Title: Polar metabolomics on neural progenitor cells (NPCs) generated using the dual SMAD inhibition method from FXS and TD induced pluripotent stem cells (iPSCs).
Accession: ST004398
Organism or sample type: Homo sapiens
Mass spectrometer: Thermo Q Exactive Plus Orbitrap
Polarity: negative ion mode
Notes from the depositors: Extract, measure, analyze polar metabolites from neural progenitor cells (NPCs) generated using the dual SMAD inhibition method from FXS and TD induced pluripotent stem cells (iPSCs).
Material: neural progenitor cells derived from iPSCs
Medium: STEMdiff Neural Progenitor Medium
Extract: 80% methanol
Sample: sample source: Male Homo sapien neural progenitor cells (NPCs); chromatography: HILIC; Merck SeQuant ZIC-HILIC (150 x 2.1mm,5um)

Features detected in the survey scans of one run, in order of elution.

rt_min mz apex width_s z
9.42 127.014 2.0e5 6 -
9.42 124.014 1.5e5 10 -
9.42 672.940 1.4e5 6 -
9.42 156.041 1.2e5 6 -
9.42 479.871 1.5e5 10 -
9.44 96.965 9.1e5 4 -
9.44 457.889 7.6e5 7 -
9.44 265.148 2.9e5 49 -
9.44 555.865 2.8e5 7 -
9.44 531.920 2.6e5 9 -
9.44 311.169 2.4e5 34 -
9.44 185.111 1.6e5 50 -
9.45 433.943 2.7e5 9 -
9.47 280.036 2.0e5 14 -
9.47 99.055 1.5e5 13 -
9.47 402.995 1.2e5 14 -
9.47 363.125 1.2e5 16 1
9.47 215.068 1.2e5 6 -
9.49 390.901 8.9e5 15 -
9.49 80.962 7.3e5 13 -
9.49 294.928 2.7e5 11 -
9.49 496.863 2.6e5 10 -
9.49 118.950 2.1e5 34 -
9.49 96.506 2.0e5 11 -
9.49 207.014 2.0e5 13 -
9.49 97.434 1.9e5 10 -
9.49 257.045 1.2e5 4 -
9.49 397.890 3.3e5 12 -
9.51 610.800 8.8e5 13 1
9.51 634.746 3.5e5 7 1
9.51 488.878 3.5e5 12 -
9.51 554.780 2.8e5 14 -
9.51 298.858 2.5e5 11 -
9.51 732.723 1.9e5 11 -
9.51 182.963 1.8e5 48 -
9.51 300.909 1.2e5 13 -
9.51 196.276 1.2e5 7 -
9.51 538.820 1.2e5 17 -
9.51 314.894 1.1e5 17 -
9.52 316.869 6.7e5 10 -
9.52 618.786 1.4e5 13 -
9.54 652.757 3.0e5 16 -
9.54 586.855 2.2e5 9 -
9.54 308.058 1.7e5 26 -
9.54 216.915 1.6e5 9 -
9.54 475.990 1.2e5 24 -
9.54 377.140 1.1e5 4 -
9.54 357.000 7.3e5 14 1
9.54 334.063 1.8e5 11 1
9.56 416.843 3.7e5 12 1
9.56 510.861 1.5e5 21 -
9.56 105.018 1.3e5 9 -
9.56 158.126 1.3e5 10 -
9.56 612.802 1.2e5 6 -
9.59 436.828 7.1e5 21 -
9.59 478.922 2.1e5 12 1
9.59 474.813 2.1e5 27 -
9.59 176.082 1.7e5 7 -
9.59 364.065 1.7e5 10 -
9.59 335.879 1.7e5 27 -
9.59 140.976 1.2e5 9 -
9.61 71.012 8.7e5 7 -
9.61 266.088 2.8e5 10 1
9.61 199.062 2.2e5 6 -
9.61 162.078 2.1e5 6 -
9.61 96.938 2.1e5 11 -
9.61 185.046 1.5e5 9 -
9.61 432.857 1.5e5 17 -
9.61 480.982 8.7e5 10 1
9.63 274.025 1.1e6 7 -
9.63 412.883 1.0e6 25 -
9.63 72.992 6.3e5 11 -
9.63 230.991 5.6e5 13 -
9.63 183.067 3.9e5 7 -
9.63 156.056 2.2e5 6 -
9.63 180.041 1.6e5 6 -
9.63 219.088 1.4e5 6 -
9.63 339.200 1.3e5 60 -
9.63 187.073 1.2e5 6 -
9.63 187.097 1.2e5 6 -
9.63 526.824 1.2e5 23 -
9.66 237.980 1.0e6 10 -
9.66 221.060 1.0e6 12 -
9.66 534.805 4.5e5 20 -
9.66 132.270 1.7e5 11 -
9.66 133.761 1.7e5 10 -
9.66 319.037 1.6e5 10 -
9.66 330.880 1.5e5 27 -
9.66 632.782 1.5e5 19 -
9.66 290.982 1.3e5 6 -
9.66 317.058 6.0e5 9 1
9.68 266.968 8.8e5 11 -
9.68 133.019 7.8e5 10 -
9.68 194.955 1.8e5 7 -
9.68 310.998 1.2e5 9 -
9.68 145.013 1.2e5 7 -
9.68 412.870 6.4e5 26 -
9.68 277.033 1.4e5 11 -
9.68 321.064 1.3e5 10 -
9.70 279.164 1.4e5 53 -
9.73 387.118 8.5e5 10 1
9.73 434.864 2.7e5 18 -
9.73 165.018 2.1e5 16 -
9.73 152.985 1.3e5 7 -
9.73 532.842 1.6e5 17 -
9.73 409.146 1.3e5 31 -
9.75 96.959 7.3e5 16 -
9.75 137.046 2.9e5 26 -
9.75 454.839 2.0e5 13 -
9.75 94.040 2.0e5 44 -
9.75 394.846 1.9e5 30 -
9.75 132.039 1.8e5 26 -
9.75 192.066 1.3e5 19 -
9.78 202.073 9.9e5 24 -
9.78 119.024 8.6e5 24 -
9.78 216.089 7.4e5 24 -
9.78 116.024 6.7e5 23 -
9.78 214.073 6.4e5 24 -
9.78 158.046 6.1e5 23 -
9.78 201.078 5.8e5 24 -
9.78 188.057 5.6e5 24 -
9.78 191.057 5.1e5 24 -
9.78 204.088 4.0e5 24 -
9.78 203.093 3.9e5 24 -
9.78 151.050 3.9e5 44 -
9.78 159.030 3.9e5 23 -
9.78 177.041 3.7e5 24 -
9.78 176.046 3.7e5 24 -
9.78 146.054 3.5e5 24 -
9.78 158.071 3.2e5 26 -
9.78 203.057 3.1e5 24 -
9.78 151.061 3.0e5 36 -
9.78 149.035 3.0e5 23 -
9.78 232.084 2.9e5 6 -
9.78 176.057 2.8e5 24 -
9.78 218.068 2.8e5 13 -
9.78 188.093 2.7e5 23 -
9.78 308.099 2.5e5 7 1
9.78 148.062 2.4e5 23 -
9.78 149.054 2.3e5 24 -
9.78 213.078 2.3e5 39 -
9.78 336.887 2.2e5 17 -
9.78 215.093 2.0e5 13 -
9.78 180.041 1.8e5 10 -
9.78 197.083 1.7e5 10 -
9.78 164.065 1.7e5 23 -
9.78 164.057 1.7e5 6 -
9.78 131.060 1.6e5 7 -
9.78 206.068 1.5e5 23 -
9.78 135.038 1.4e5 34 -
9.78 186.066 1.4e5 7 -
9.78 138.970 1.3e5 7 -
9.78 266.116 1.3e5 4 -
9.78 236.902 7.7e5 33 -
9.80 289.033 7.9e5 10 1
9.80 80.964 7.4e5 23 -
9.80 122.975 4.6e5 9 -
9.80 198.917 2.8e5 30 -
9.80 387.010 2.0e5 10 -
9.82 203.067 2.1e5 10 -
9.85 173.046 9.7e5 24 -
9.85 146.071 8.8e5 46 -
9.85 190.073 6.8e5 24 -
9.85 161.082 5.5e5 24 -
9.85 178.061 5.4e5 26 -
9.85 228.089 5.3e5 17 -
9.85 225.089 5.0e5 6 -
9.85 183.067 4.6e5 23 -
9.85 119.060 4.5e5 26 -
9.85 174.078 4.4e5 24 -
9.85 156.056 4.0e5 23 -
9.85 211.073 3.6e5 13 -
9.85 241.084 3.4e5 6 -
9.85 255.100 2.9e5 23 -
9.85 230.104 2.7e5 7 -
9.85 239.105 2.7e5 7 -
9.85 230.068 2.5e5 6 -
9.85 187.073 2.4e5 11 -
9.85 242.105 2.4e5 3 -
9.85 227.105 2.4e5 4 -
9.85 147.055 2.2e5 11 -
9.85 108.032 2.2e5 24 -
9.85 201.089 2.1e5 21 -
9.85 195.052 1.9e5 13 -
9.85 160.070 1.9e5 21 -
9.85 244.084 1.8e5 7 -
9.85 246.100 1.7e5 13 -
9.85 267.100 1.7e5 15 -
9.85 163.050 1.6e5 9 -
9.85 167.056 1.5e5 10 -
9.85 221.067 1.5e5 7 -
9.85 282.111 1.5e5 6 -
9.85 149.071 1.5e5 16 -
9.85 268.095 1.4e5 17 -
9.85 257.116 1.4e5 7 -
9.85 122.032 1.4e5 144 -
9.85 231.088 1.2e5 34 -
9.85 231.100 1.2e5 15 -
9.85 535.038 5.6e5 10 1
9.87 149.046 9.6e5 46 -
